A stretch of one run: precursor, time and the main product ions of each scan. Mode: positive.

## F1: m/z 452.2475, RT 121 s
ProductMz	Rel. Int.
99.0465	245
103.0620	70
115.1035	108
123.0724	245
135.0417	150
137.0856	152
155.1740	164
157.1099	71
165.1118	87
172.9357	98
241.1395	77
247.1698	94
258.9967	114
288.7830	108
322.1011	311
339.3505	123
351.1048	120
353.1866	95
354.6987	139
362.2968	143
363.3916	123
364.1754	75
365.2956	131
378.2566	87
389.1713	340
393.4439	112
394.2806	101
407.2987	293
408.0099	229
409.2443	195
411.1565	200
416.3971	146
428.9637	183
434.3441	999
435.3045	593
444.2728	137

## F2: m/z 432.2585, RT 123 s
ProductMz	Rel. Int.
113.0800	52
115.0947	23
125.0719	28
127.1339	22
137.0386	25
145.0612	39
157.1169	22
171.0287	38
257.2656	48
273.1281	29
285.1419	23
286.0912	22
296.9772	24
307.1392	28
311.1891	29
320.8891	78
323.0128	37
334.2933	40
335.2463	28
344.1184	39
347.0714	39
355.2847	148
369.2508	142
369.9978	34
372.4033	42
373.0418	30
374.3941	37
379.2019	51
387.1700	204
388.2512	37
397.1809	107
402.0950	40
413.2709	37
414.3572	90
415.2834	999
416.1088	35

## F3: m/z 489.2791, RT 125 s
ProductMz	Rel. Int.
149.0564	121
165.0842	135
195.0822	159
239.3014	143
242.9908	137
255.0016	207
276.0831	233
283.0051	210
301.1086	131
302.6763	124
315.3171	205
316.8171	129
329.2859	139
369.0932	138
377.3325	215
389.4019	150
391.1082	269
400.9278	325
403.1116	168
407.9768	196
409.2477	208
417.3519	149
425.9340	314
426.9858	149
428.9838	198
429.9011	192
431.2869	276
433.3781	239
442.7108	135
445.0828	173
453.0746	152
454.1370	162
471.0168	759
471.6596	999
472.3509	662
481.3770	235

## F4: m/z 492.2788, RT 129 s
ProductMz	Rel. Int.
115.0710	144
171.9942	102
236.0815	106
281.2106	150
305.2824	124
307.0820	94
319.3409	113
321.1924	297
323.1712	117
329.3540	92
339.3445	179
344.3666	131
345.2558	104
349.3129	93
377.6998	133
379.3457	138
385.4468	108
387.1348	201
388.1922	127
388.9965	151
393.2912	183
405.1846	172
407.1823	102
411.1234	136
419.3827	316
431.2363	127
433.0286	215
435.2708	236
447.3031	192
448.2291	570
458.2207	221
475.0909	999
475.7574	283
476.3804	293
481.8611	98
484.7808	135

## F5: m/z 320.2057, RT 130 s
ProductMz	Rel. Int.
99.0587	138
101.1150	60
115.1176	86
125.1666	55
131.0911	103
137.1553	51
141.0682	74
155.1358	99
157.0592	204
159.1413	61
161.1487	63
169.0712	72
177.1819	44
183.2124	46
185.2198	46
205.0446	57
207.2184	76
208.0534	67
215.1711	55
224.9554	53
238.8905	105
243.1172	137
245.1740	64
245.9990	67
257.0711	236
261.0293	45
263.1502	70
274.0660	73
275.0875	252
275.9373	155
276.8815	68
278.9211	258
285.0413	290
292.1154	52
302.1662	152
303.1582	999

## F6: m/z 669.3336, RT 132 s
ProductMz	Rel. Int.
165.1516	54
167.2109	65
227.0639	73
277.3246	79
295.1837	821
295.7865	60
297.2387	64
340.0817	251
355.0155	53
367.3901	78
370.3946	123
381.2770	80
383.3165	95
407.2156	60
420.4406	83
423.2791	45
425.3644	101
459.0463	58
465.3679	60
469.1869	41
481.0337	49
481.7159	62
484.2826	264
495.5070	63
523.0070	47
523.8188	43
537.0900	114
540.9015	179
545.8633	67
571.2637	39
595.3410	191
606.3036	51
609.3127	42
623.6177	56
650.9622	270
652.2525	999

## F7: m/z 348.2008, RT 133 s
ProductMz	Rel. Int.
82.1014	90
85.9315	85
95.1229	81
99.1319	114
124.9912	67
127.0936	67
129.1219	48
143.9651	66
154.1780	62
157.1088	86
169.0747	367
173.1155	57
174.7945	92
179.0459	76
196.2477	42
203.1880	56
204.9721	130
221.2391	133
227.2724	122
230.2125	51
253.1319	106
255.0786	60
274.2806	59
278.2659	125
285.1509	609
287.9635	110
290.2418	39
297.2059	46
302.2123	54
303.2516	132
312.2762	144
313.2530	145
320.3014	139
330.2641	859
331.1553	999
340.1150	101

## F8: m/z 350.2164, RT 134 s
ProductMz	Rel. Int.
84.8956	31
101.0726	31
106.0988	49
111.0045	31
127.1253	42
137.1271	46
139.1503	107
156.9838	25
176.1242	32
184.1617	94
187.0891	26
196.0218	44
247.2809	40
260.2189	61
264.9477	68
268.1874	73
276.3106	68
278.2936	78
287.1931	151
289.2426	55
290.3638	233
293.1499	41
296.0718	82
305.9553	50
309.1568	56
315.2523	103
316.7905	37
332.2621	999
333.2208	504

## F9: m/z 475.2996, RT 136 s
ProductMz	Rel. Int.
101.1322	196
123.1224	222
157.0723	133
204.1493	156
253.0895	269
260.1013	146
264.8403	152
286.2600	149
308.1845	159
327.0727	120
331.3952	126
343.1744	135
345.2233	124
360.2721	152
361.0151	211
363.2738	146
369.3387	139
377.0923	375
383.1878	151
387.0824	117
390.4280	184
401.2830	119
412.4947	243
414.7953	325
419.2574	810
420.1170	125
429.6890	286
430.4192	780
431.2419	204
440.3231	196
456.3033	191
457.0274	646
457.7121	475
458.3720	999
459.3110	174
466.0457	272

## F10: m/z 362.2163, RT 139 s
ProductMz	Rel. Int.
85.1192	61
97.0749	249
101.0902	88
113.1311	139
115.1333	150
123.0580	83
127.1628	51
129.1204	38
135.0569	79
137.1526	28
141.0497	152
157.1589	129
181.1525	29
215.1563	66
221.1871	43
227.0773	43
228.9940	47
232.2576	201
264.9821	57
267.2616	41
271.3036	53
285.1295	34
287.1903	61
295.3549	82
299.2474	136
300.2444	35
303.1947	45
305.3658	28
306.1509	28
309.2037	44
314.3750	137
317.1643	175
327.3735	35
343.9815	195
345.1559	999
347.2693	56

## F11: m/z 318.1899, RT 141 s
ProductMz	Rel. Int.
95.1141	64
99.0455	155
109.1106	57
111.1243	85
113.1496	180
123.0609	48
125.1296	42
127.0427	56
137.0962	35
141.1271	68
143.1094	55
147.0884	46
157.1290	247
169.0645	31
171.2066	42
177.9818	21
203.1111	31
214.9323	31
237.2593	24
241.1766	34
255.2414	65
258.2441	22
259.0816	42
273.2156	129
276.8293	78
283.2205	79
300.1160	102
301.1710	999

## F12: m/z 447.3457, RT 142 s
ProductMz	Rel. Int.
85.0506	282
99.1002	151
141.1060	727
148.9628	57
289.0670	999
290.0045	26
307.2801	211
325.2865	26
327.0767	20
384.2292	36
388.9565	22
402.2705	43
429.2548	98
430.2574	94
431.1859	105

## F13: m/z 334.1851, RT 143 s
ProductMz	Rel. Int.
85.0621	41
99.0221	523
100.0819	93
101.0907	843
103.0745	38
109.1088	189
113.1064	571
115.0845	504
123.1201	143
127.0723	65
132.1250	47
138.1253	42
141.0883	136
143.0731	175
157.1142	165
167.1722	263
169.0945	297
171.1366	290
192.0343	146
195.1630	101
204.1565	101
213.2584	84
223.2832	56
250.1148	39
257.2719	101
259.1402	101
261.1629	78
269.8282	106
271.1467	220
281.0136	69
289.2653	348
298.8988	130
306.2934	184
316.0890	683
317.2068	999
319.0709	207

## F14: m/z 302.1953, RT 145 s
ProductMz	Rel. Int.
95.0613	83
97.0916	57
115.0589	29
155.1701	34
157.1911	115
162.8534	23
169.1014	24
171.0981	22
185.1877	23
225.0488	43
227.1571	76
239.2303	99
240.2389	23
242.8522	133
244.0636	22
254.2941	25
257.2190	64
258.1175	66
259.0850	69
261.1215	23
267.2244	148
285.1236	999

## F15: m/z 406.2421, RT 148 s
ProductMz	Rel. Int.
99.1054	124
101.0738	137
112.9897	94
117.0910	52
123.0618	84
125.0538	66
137.1392	66
143.1046	79
155.1415	99
157.0889	101
169.1884	115
187.1289	83
215.1132	60
219.2190	68
226.9872	74
229.0670	68
234.0912	62
243.1261	66
253.2361	131
271.1040	57
276.1586	670
286.2306	102
309.1935	62
318.2137	52
327.2462	99
343.0918	285
346.1549	61
346.9418	73
361.1287	235
362.2911	69
363.3098	86
371.0961	236
374.2030	53
387.4083	75
388.3186	551
389.2690	999

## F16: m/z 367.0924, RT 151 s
ProductMz	Rel. Int.
97.0235	38
98.9047	21
123.1146	23
135.0484	32
149.1202	23
157.1062	26
165.1802	25
179.0998	27
181.1996	27
195.0378	20
200.1826	26
208.8062	34
223.0521	20
235.1516	29
237.1593	31
239.1895	42
265.1050	37
282.2729	30
293.2574	51
305.1852	43
306.9510	63
309.0034	999
310.0599	47
321.2644	38
331.3856	125
332.2707	44
335.1329	24
337.1621	26
340.0006	387
349.2809	420
350.3572	94

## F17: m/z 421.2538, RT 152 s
ProductMz	Rel. Int.
99.0827	72
109.0858	67
115.0616	52
141.0998	62
142.1478	59
155.1100	375
156.0989	51
157.1284	102
165.2012	75
197.0988	86
198.2095	81
203.1640	89
211.0750	146
213.2030	103
229.8411	56
233.1208	79
288.2910	52
291.2765	54
293.2597	49
323.1204	172
333.1669	51
340.3646	67
343.1974	47
347.4278	56
358.2396	301
361.1241	265
363.1996	202
376.3693	540
377.1997	206
385.2343	126
386.3670	215
389.2953	119
393.3625	66
403.2851	999
404.3217	270
412.9864	162

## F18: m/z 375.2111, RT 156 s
ProductMz	Rel. Int.
97.0629	123
108.9980	48
111.0712	49
123.0746	96
125.1478	95
142.9279	54
157.1786	68
164.1103	68
168.1659	44
170.0113	43
183.1168	49
213.2361	77
227.2369	65
243.2531	77
255.1386	121
263.7574	49
270.2584	228
277.1486	72
278.0089	50
293.3062	135
296.9045	55
312.1945	81
313.3030	69
314.1606	68
314.9244	50
317.1465	57
329.1873	61
330.1880	253
330.9117	73
333.9763	45
339.0407	109
340.3375	67
352.9453	50
357.3448	999
358.3043	668
360.9298	61

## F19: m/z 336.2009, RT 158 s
ProductMz	Rel. Int.
79.0898	40
97.1177	124
99.1074	157
101.0802	63
113.0530	53
115.0841	117
123.0416	102
140.9727	53
142.1200	56
171.2209	84
180.1679	74
192.1555	83
207.0235	64
208.0829	45
215.1978	100
219.9854	37
220.9737	63
222.1736	42
235.8538	37
239.1981	166
248.1990	87
259.1273	39
260.2307	100
260.9454	35
276.0728	275
278.3153	38
288.3099	58
290.2267	95
291.2372	56
294.2269	103
295.1981	66
301.2107	168
304.0143	75
308.2538	101
318.1779	999
319.1125	612

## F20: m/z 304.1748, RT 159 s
ProductMz	Rel. Int.
81.0966	29
99.1367	74
109.0996	34
111.0438	38
112.9304	77
114.9876	43
126.1314	36
127.0928	24
139.1228	27
157.0592	60
160.1681	26
167.1188	39
169.1766	27
173.2108	138
183.1976	29
189.1110	43
190.0035	37
209.1770	31
213.1039	43
216.0731	37
221.1986	24
222.0650	55
227.1956	62
230.1677	23
241.1887	199
242.1962	59
245.1153	71
247.1449	25
249.1444	38
258.3247	51
259.2374	179
264.0989	37
269.2631	37
286.2300	305
287.1811	999
296.2644	45

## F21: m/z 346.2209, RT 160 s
ProductMz	Rel. Int.
101.1140	43
113.0436	56
123.0358	48
126.0511	55
137.0985	40
146.0352	103
151.0980	55
157.0546	75
179.0988	40
183.0130	86
215.1358	52
221.1893	71
225.2831	38
227.1090	59
241.1342	59
243.1429	89
250.0886	42
255.3123	37
258.1679	69
269.0067	91
271.2974	65
282.9984	155
283.7740	55
285.1314	47
288.1589	68
295.0496	37
300.1984	124
301.2021	428
302.0864	111
311.1621	170
314.2079	55
318.2459	84
328.2458	527
329.1294	999
329.7804	72
338.3021	227

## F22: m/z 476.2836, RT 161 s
ProductMz	Rel. Int.
116.8858	21
123.1283	27
157.1331	20
195.1832	20
273.1522	24
396.0731	53
398.3852	46
402.2070	29
414.3206	39
417.3053	37
431.2866	45
432.2315	48
434.4470	38
441.4800	30
442.2751	57
445.7233	49
447.2996	23
459.2583	432
460.3261	999
466.6891	21
467.6815	33
469.6663	26

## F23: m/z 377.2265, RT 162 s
ProductMz	Rel. Int.
105.0704	773
109.1014	859
122.9744	752
138.0132	726
173.1359	718
283.2950	812
331.0140	821
360.1841	999

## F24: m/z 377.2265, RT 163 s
ProductMz	Rel. Int.
133.1577	28
177.1386	32
213.1488	32
214.9433	37
221.1809	30
233.1981	37
249.3098	31
273.1546	33
276.2913	37
279.1646	38
285.1173	37
295.3067	40
300.2339	30
302.2148	39
303.2954	51
313.2801	56
314.1843	41
315.2431	38
317.3034	73
319.2679	44
321.2715	29
322.2955	112
331.2562	208
332.2136	102
333.2179	70
334.2293	41
341.2631	86
342.1866	77
343.1753	29
345.2987	58
346.2129	55
349.1350	50
359.2185	999
360.2055	485
368.4125	593
369.2232	155

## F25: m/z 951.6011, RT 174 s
ProductMz	Rel. Int.
251.0464	78
252.0496	39
307.1090	294
308.1123	218
309.1146	66
363.1717	963
364.1746	999
365.1772	365
419.2338	210
420.2371	294
421.2403	130
476.2997	32

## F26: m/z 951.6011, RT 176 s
ProductMz	Rel. Int.
251.0383	88
252.0105	50
307.1268	131
308.1347	100
309.1031	28
363.2148	529
364.1860	481
365.1562	166
419.2423	411
420.2510	513
421.2397	203
475.3391	623
476.3442	999
477.3040	517

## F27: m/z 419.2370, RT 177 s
ProductMz	Rel. Int.
291.0642	35
363.2107	251
364.1635	999
364.8522	26
402.4211	52
403.2658	34
411.4297	166

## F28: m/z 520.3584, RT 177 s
ProductMz	Rel. Int.
123.1165	26
133.0856	149
177.1116	38
216.1225	33
260.1116	31
307.1087	109
363.1710	999
391.7418	21
419.2335	511
475.2959	86

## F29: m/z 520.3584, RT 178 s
ProductMz	Rel. Int.
391.7378	29
413.8766	29
419.2817	151
475.2059	999
475.8501	30
485.2818	30
502.3169	81
503.3016	564
511.6769	25
520.3566	21

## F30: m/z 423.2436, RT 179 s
ProductMz	Rel. Int.
181.1539	28
193.2404	20
197.2086	23
198.9391	63
235.1765	24
251.2681	21
267.2866	21
309.2931	25
311.0435	82
320.2174	34
321.2567	74
322.2267	25
323.2533	57
335.2189	22
339.3110	25
345.2994	30
349.2982	49
359.1750	39
363.1853	64
365.3048	23
367.1855	104
377.1929	147
378.4021	20
379.2584	40
387.3177	150
388.2834	20
391.2939	30
395.3629	43
405.2806	999
406.2499	278
414.6537	702
415.3017	97

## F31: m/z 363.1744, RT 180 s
ProductMz	Rel. Int.
251.0461	891
252.0494	756
307.1085	627
308.1119	999
363.1693	134

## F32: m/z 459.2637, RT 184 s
ProductMz	Rel. Int.
133.0856	35
347.1397	123
403.2025	999
459.2651	296

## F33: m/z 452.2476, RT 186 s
ProductMz	Rel. Int.
95.0896	24
97.1270	51
99.0324	85
101.0699	24
111.1436	39
113.0145	106
115.1123	34
123.0636	65
141.0656	22
157.0408	43
257.1891	27
283.2040	20
322.1833	23
392.3724	21
396.1955	32
407.3032	90
417.3007	43
418.2682	31
433.3429	47
434.2984	230
435.3374	999
443.6761	254

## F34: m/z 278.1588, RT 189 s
ProductMz	Rel. Int.
97.0432	80
99.1068	58
101.1148	146
111.1392	45
113.0741	33
114.0022	30
115.1518	295
125.0071	206
143.0636	178
155.1357	44
164.1267	122
165.0786	38
169.1210	91
173.2054	36
177.2171	30
181.0842	31
183.1200	62
187.1909	79
201.1398	35
204.1142	387
214.2657	41
215.1445	288
218.1641	121
220.1661	35
222.2313	35
227.1284	40
232.2313	50
233.1970	33
236.1350	58
241.2731	29
243.0010	722
246.0513	48
250.1806	185
259.1437	29
260.2031	999
261.1528	604

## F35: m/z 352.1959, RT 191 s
ProductMz	Rel. Int.
93.0846	30
97.0768	118
99.0493	140
101.1036	132
111.1294	63
113.0814	160
113.9763	31
115.0769	56
121.1099	68
123.1530	85
125.1045	34
131.1072	90
139.1629	30
141.1090	36
155.1313	27
157.1221	27
161.1942	27
169.1183	33
171.0483	36
193.2034	23
204.2298	34
222.1407	184
259.1982	23
267.2083	31
278.2913	54
288.3543	39
289.2307	114
292.2263	26
294.2353	26
306.2792	98
307.2177	30
316.3778	92
317.2746	120
320.1673	31
334.1761	999
335.2559	254

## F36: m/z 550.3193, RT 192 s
ProductMz	Rel. Int.
123.0542	123
125.1418	39
137.1220	39
139.1063	53
141.0318	45
153.1607	41
155.1384	51
157.0093	140
169.1221	36
171.0833	56
181.0634	45
213.1218	28
215.0844	83
227.2096	34
271.1384	28
306.1979	28
327.2233	31
334.9887	29
343.2608	36
377.2516	58
420.2520	184
475.4089	40
483.3050	148
497.4062	80
499.3257	89
504.3633	28
505.3784	60
515.1695	319
518.2441	40
520.2115	61
531.7269	131
532.6611	797
533.3122	999
538.5049	39
541.7198	348
542.3605	55

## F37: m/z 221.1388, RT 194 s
ProductMz	Rel. Int.
109.1347	60
111.1055	30
113.1540	58
121.1245	40
123.0950	53
125.1112	53
133.0491	116
149.1172	45
151.1214	32
159.1702	33
161.1494	220
163.1425	141
165.1726	64
175.1454	195
177.2057	48
179.1363	596
185.1662	23
193.1479	129
203.1697	999
204.1960	31

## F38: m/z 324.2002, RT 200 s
ProductMz	Rel. Int.
95.1061	22
99.0545	36
101.1315	47
109.1250	36
113.1025	23
123.1512	50
169.1275	30
181.1578	24
192.0759	24
194.2271	27
196.1361	41
208.2179	23
222.1210	60
226.2145	31
236.3007	21
239.1866	32
240.1956	26
250.2518	40
252.1267	24
254.2363	28
255.1523	48
260.2558	37
261.2176	52
264.2072	51
265.0254	49
267.2217	22
277.1387	64
279.3285	66
288.1605	169
289.1276	647
292.3287	117
296.2524	95
305.2171	65
306.2563	999
307.2324	341
316.3268	129

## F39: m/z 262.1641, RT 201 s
ProductMz	Rel. Int.
97.0707	46
99.1317	75
111.0784	31
113.1101	72
127.0595	116
138.9941	22
149.0641	29
171.0132	22
185.0930	74
188.2147	26
209.1005	23
217.1009	999
227.1037	434
234.1764	24
244.2276	162
245.1302	438

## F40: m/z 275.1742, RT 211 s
ProductMz	Rel. Int.
137.1663	30
149.1866	83
153.1908	30
175.0947	40
189.1816	27
191.1603	45
199.2032	39
201.1281	46
203.1337	28
212.2078	24
213.1653	24
215.1722	92
217.1629	82
219.1092	999
229.1469	63
231.1972	31
233.1848	79
237.1646	46
239.1146	66
240.1205	106
243.2332	33
247.1516	120
257.1719	566
258.1414	574

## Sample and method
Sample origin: Homo sapiens
Acquired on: LTQ Orbitrap Velos
Preparation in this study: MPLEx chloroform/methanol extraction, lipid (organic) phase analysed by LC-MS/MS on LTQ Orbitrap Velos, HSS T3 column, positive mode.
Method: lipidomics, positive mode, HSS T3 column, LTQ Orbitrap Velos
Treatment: mock infection
Material: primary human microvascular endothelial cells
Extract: MPLEx chloroform phase (lipids)
Time: 12 h
Study: Primary human microvascular endothelial cells lipidome response to an icMERS (GNPS)
